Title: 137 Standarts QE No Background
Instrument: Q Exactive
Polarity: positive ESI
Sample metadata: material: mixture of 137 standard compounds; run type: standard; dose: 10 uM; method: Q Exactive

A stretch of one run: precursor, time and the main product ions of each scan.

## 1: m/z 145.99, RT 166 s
{"mz": [76.9989, 79.0217, 86.0040, 87.0445, 97.9948, 107.0002, 115.9841, 116.0054, 125.0106],
 "intensity": [47, 52, 75, 94, 44, 489, 32, 999, 67]}

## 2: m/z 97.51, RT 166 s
{"mz": [76.9988, 79.0217, 86.0040, 95.0092],
 "intensity": [473, 86, 999, 215]}

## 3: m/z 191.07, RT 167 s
{"mz": [80.9455, 116.9663, 139.9820, 154.9690, 163.0724, 167.9769, 174.0410, 191.0674],
 "intensity": [16, 61, 113, 17, 12, 231, 9, 999]}

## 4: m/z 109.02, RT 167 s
{"mz": [76.9988, 79.0217, 79.0548, 81.0340, 81.0705, 86.0040, 88.0005, 95.0093],
 "intensity": [491, 80, 39, 47, 142, 999, 61, 232]}

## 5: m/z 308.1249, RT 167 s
{"mz": [134.0600, 175.0725, 308.1251],
 "intensity": [701, 999, 136]}

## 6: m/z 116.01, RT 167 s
{"mz": [75.0266, 76.9987, 79.0218, 86.0040, 93.0370, 95.0092, 107.0002],
 "intensity": [417, 355, 74, 999, 284, 262, 180]}

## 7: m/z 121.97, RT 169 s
{"mz": [80.9456, 98.9560, 116.9663],
 "intensity": [878, 229, 999]}

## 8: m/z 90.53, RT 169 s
{"mz": [76.9990, 77.9885, 78.9953, 79.0183, 86.0040, 88.0000, 88.0052, 88.0235],
 "intensity": [469, 81, 324, 886, 932, 769, 999, 158]}

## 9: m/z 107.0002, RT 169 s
{"mz": [76.9988, 79.0217, 79.0547, 86.0040, 91.0547, 95.0092, 107.0001],
 "intensity": [465, 90, 273, 999, 39, 208, 43]}

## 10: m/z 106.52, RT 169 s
{"mz": [76.9988, 79.0217, 79.0547, 86.0040, 95.0092],
 "intensity": [463, 73, 183, 999, 206]}

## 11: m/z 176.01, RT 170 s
{"mz": [86.0041, 97.9949, 107.0002, 116.0054, 125.0106, 137.0015, 146.0067],
 "intensity": [32, 52, 460, 999, 74, 72, 117]}

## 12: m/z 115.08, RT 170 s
{"mz": [79.0217, 79.0550, 90.9480, 97.0284, 97.0652],
 "intensity": [59, 41, 47, 38, 999]}

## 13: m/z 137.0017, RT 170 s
{"mz": [76.9988, 86.0041, 95.0092, 97.9949, 107.0003, 108.9951, 116.0054, 125.0106],
 "intensity": [116, 284, 59, 40, 366, 35, 999, 70]}

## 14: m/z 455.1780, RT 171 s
{"mz": [134.0600, 175.0725, 308.1251],
 "intensity": [223, 196, 999]}

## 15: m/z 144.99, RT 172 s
{"mz": [79.0218, 103.9560, 104.0088, 105.9812, 114.9864, 116.9096, 121.9663, 122.0194, 123.9916, 134.9197],
 "intensity": [999, 86, 71, 79, 999, 74, 712, 989, 967, 574]}

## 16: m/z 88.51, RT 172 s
{"mz": [76.9989, 79.0217, 86.0040],
 "intensity": [472, 75, 999]}

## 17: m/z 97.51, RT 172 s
{"mz": [76.9988, 79.0218, 86.0041, 95.0092],
 "intensity": [470, 88, 999, 231]}

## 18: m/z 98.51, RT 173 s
{"mz": [76.9988, 77.9995, 79.0218, 80.9456, 81.0704, 86.0041, 87.0050, 95.0092],
 "intensity": [464, 31, 79, 58, 61, 999, 172, 207]}

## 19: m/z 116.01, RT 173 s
{"mz": [75.0266, 76.9987, 79.0217, 86.0040, 88.0762, 93.0370, 95.0092, 107.0003],
 "intensity": [695, 368, 89, 999, 65, 689, 362, 356]}

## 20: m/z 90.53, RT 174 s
{"mz": [76.9988, 77.9885, 78.9952, 79.0182, 79.9749, 81.0923, 86.0041, 87.9999, 88.0051, 88.0237],
 "intensity": [440, 50, 72, 417, 32, 34, 999, 317, 415, 170]}

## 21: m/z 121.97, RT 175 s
{"mz": [80.9456, 98.9560, 116.9664],
 "intensity": [869, 211, 999]}

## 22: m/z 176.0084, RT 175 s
{"mz": [97.9948, 107.0003, 116.0055, 125.0106, 137.0016, 146.0068],
 "intensity": [51, 452, 999, 64, 77, 111]}

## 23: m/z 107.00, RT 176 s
{"mz": [76.9988, 79.0218, 79.0548, 86.0041, 95.0092],
 "intensity": [432, 73, 220, 999, 188]}

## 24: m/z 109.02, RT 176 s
{"mz": [76.9988, 79.0218, 79.0549, 81.0340, 81.0705, 86.0040, 88.0005, 95.0093],
 "intensity": [464, 79, 37, 48, 146, 999, 61, 254]}

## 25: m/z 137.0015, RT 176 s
{"mz": [76.9988, 86.0040, 95.0092, 97.9946, 107.0002, 108.9951, 116.0054, 125.0106],
 "intensity": [121, 271, 63, 38, 382, 35, 999, 67]}

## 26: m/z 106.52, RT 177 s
{"mz": [76.9989, 79.0218, 79.0548, 86.0041, 95.0092],
 "intensity": [438, 94, 155, 999, 220]}

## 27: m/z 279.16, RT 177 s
{"mz": [116.0163, 118.0322, 122.0271, 146.0267, 149.0232, 162.0223, 164.0372, 177.9982],
 "intensity": [54, 55, 307, 89, 999, 100, 270, 36]}

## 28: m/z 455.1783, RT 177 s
{"mz": [134.0600, 175.0725, 308.1250],
 "intensity": [236, 168, 999]}

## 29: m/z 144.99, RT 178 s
{"mz": [79.0217, 84.9603, 103.9559, 105.9810, 114.9864, 116.9091, 121.9663, 122.0194, 123.9915, 134.9198],
 "intensity": [765, 48, 62, 73, 999, 77, 585, 738, 706, 499]}

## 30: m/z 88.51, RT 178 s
{"mz": [76.9988, 77.9884, 79.0218, 86.0040],
 "intensity": [425, 37, 75, 999]}

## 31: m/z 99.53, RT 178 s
{"mz": [76.9988, 79.0218, 79.0548, 80.9455, 81.0704, 86.0040, 87.0019, 88.0003, 88.0049, 95.0092],
 "intensity": [434, 88, 49, 51, 213, 999, 119, 72, 97, 260]}

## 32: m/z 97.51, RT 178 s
{"mz": [76.9988, 79.0218, 86.0040, 95.0092],
 "intensity": [470, 88, 999, 211]}

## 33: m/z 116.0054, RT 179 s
{"mz": [75.0266, 76.9989, 79.0218, 86.0040, 93.0371, 95.0092, 107.0005, 108.9960, 116.0054],
 "intensity": [336, 353, 49, 999, 318, 319, 245, 32, 774]}

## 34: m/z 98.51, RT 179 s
{"mz": [76.9989, 78.0001, 79.0218, 80.9456, 81.0705, 86.0041, 87.0050, 95.0092],
 "intensity": [463, 41, 80, 59, 62, 999, 211, 177]}

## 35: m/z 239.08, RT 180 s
{"mz": [87.0267, 102.0375, 120.0809, 148.0424, 149.0710, 150.0911, 168.1019, 178.9655, 179.0272, 182.0634],
 "intensity": [544, 283, 224, 198, 731, 181, 410, 999, 661, 367]}

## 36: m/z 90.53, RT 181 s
{"mz": [76.9988, 78.9953, 79.0183, 84.9462, 86.0040, 88.0004, 88.0048],
 "intensity": [397, 69, 469, 45, 999, 312, 830]}

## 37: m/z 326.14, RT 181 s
{"mz": [175.0726, 176.0804, 177.0882, 308.1256, 326.1357],
 "intensity": [999, 589, 624, 75, 653]}

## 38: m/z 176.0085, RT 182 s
{"mz": [97.9949, 107.0003, 116.0054, 125.0106, 137.0017, 146.0069],
 "intensity": [63, 509, 999, 80, 81, 129]}

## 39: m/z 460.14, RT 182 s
{"mz": [136.0757, 149.0711, 149.0834, 162.0784, 182.0636, 282.1233, 296.1400, 297.1469],
 "intensity": [76, 747, 138, 158, 62, 740, 39, 999]}

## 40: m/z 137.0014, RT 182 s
{"mz": [76.9988, 86.0040, 95.0092, 97.9948, 107.0002, 108.9950, 116.0054, 125.0106],
 "intensity": [124, 277, 64, 34, 377, 33, 999, 58]}

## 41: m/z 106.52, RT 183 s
{"mz": [76.9988, 79.0217, 79.0547, 86.0040, 95.0092],
 "intensity": [424, 88, 159, 999, 231]}

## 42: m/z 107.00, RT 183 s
{"mz": [76.9988, 79.0218, 79.0547, 86.0040, 91.0548, 95.0092],
 "intensity": [443, 72, 195, 999, 32, 198]}

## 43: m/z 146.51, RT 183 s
{"mz": [76.9988, 79.0218, 86.0040, 87.0445, 97.9948, 107.0002, 116.0054, 117.0028, 123.9642, 125.0105],
 "intensity": [64, 63, 102, 92, 56, 435, 999, 104, 87, 91]}

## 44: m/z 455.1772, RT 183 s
{"mz": [134.0600, 175.0724, 308.1249],
 "intensity": [192, 164, 999]}

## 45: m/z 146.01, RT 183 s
{"mz": [76.9989, 79.0215, 86.0040, 87.0445, 107.0002, 116.0054, 125.0105],
 "intensity": [42, 40, 74, 50, 360, 999, 125]}

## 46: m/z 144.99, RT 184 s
{"mz": [79.0217, 90.9479, 103.9559, 105.9811, 114.9864, 116.9095, 121.9663, 122.0193, 123.9915, 134.9198],
 "intensity": [899, 52, 101, 79, 999, 65, 669, 907, 850, 458]}

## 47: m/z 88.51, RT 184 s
{"mz": [76.9988, 77.9884, 79.0217, 86.0040],
 "intensity": [493, 35, 86, 999]}

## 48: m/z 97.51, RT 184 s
{"mz": [76.9988, 79.0218, 86.0041, 95.0092],
 "intensity": [422, 70, 999, 253]}

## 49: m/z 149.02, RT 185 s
{"mz": [79.0219, 98.9560, 108.0167, 115.9703, 116.9663, 121.0286, 121.9664, 138.0181, 138.9857, 149.0232],
 "intensity": [17, 14, 51, 27, 137, 155, 9, 9, 16, 999]}

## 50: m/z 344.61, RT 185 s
{"mz": [87.0268, 107.0494, 114.0373, 122.0598, 160.0425, 189.0689, 209.0367, 243.0434, 255.0428, 323.1054],
 "intensity": [331, 474, 218, 180, 567, 999, 113, 146, 498, 359]}

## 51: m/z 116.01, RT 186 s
{"mz": [75.0266, 76.9988, 79.0218, 79.9496, 86.0041, 88.0759, 93.0370, 95.0091, 97.9954, 107.0005],
 "intensity": [382, 423, 65, 34, 999, 46, 373, 183, 57, 233]}

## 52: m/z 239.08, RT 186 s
{"mz": [87.0268, 102.0374, 120.0809, 148.0428, 149.0712, 168.1016, 176.9695, 178.9655, 179.0274, 182.0635],
 "intensity": [198, 78, 71, 71, 253, 103, 162, 999, 207, 139]}

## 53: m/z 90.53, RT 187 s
{"mz": [76.9989, 78.9950, 79.0183, 86.0041, 88.0006, 88.0049],
 "intensity": [331, 83, 576, 999, 397, 710]}

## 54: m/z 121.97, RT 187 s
{"mz": [80.9456, 98.9560, 116.9664],
 "intensity": [840, 220, 999]}

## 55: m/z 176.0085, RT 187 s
{"mz": [86.0041, 97.9950, 107.0002, 116.0054, 125.0106, 137.0017, 146.0068],
 "intensity": [31, 51, 453, 999, 66, 64, 102]}

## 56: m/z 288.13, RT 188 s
{"mz": [97.0651, 113.0420, 128.0529, 130.0684, 146.0633, 174.0587, 192.0687, 288.1267],
 "intensity": [999, 46, 99, 120, 420, 43, 271, 45]}

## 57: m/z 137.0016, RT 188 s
{"mz": [76.9987, 86.0040, 95.0092, 97.9946, 107.0002, 108.9949, 116.0054, 125.0105],
 "intensity": [114, 267, 66, 42, 384, 34, 999, 64]}

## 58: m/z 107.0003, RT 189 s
{"mz": [76.9988, 79.0218, 79.0548, 86.0041, 95.0093],
 "intensity": [460, 89, 201, 999, 231]}

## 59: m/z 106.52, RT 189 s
{"mz": [76.9989, 79.0218, 79.0548, 86.0041, 95.0093],
 "intensity": [463, 88, 134, 999, 220]}

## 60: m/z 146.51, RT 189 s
{"mz": [76.9988, 86.0041, 87.0446, 97.9949, 107.0002, 116.0054, 117.0032, 123.9643, 125.0107, 137.0117],
 "intensity": [59, 101, 77, 60, 473, 999, 106, 123, 55, 82]}
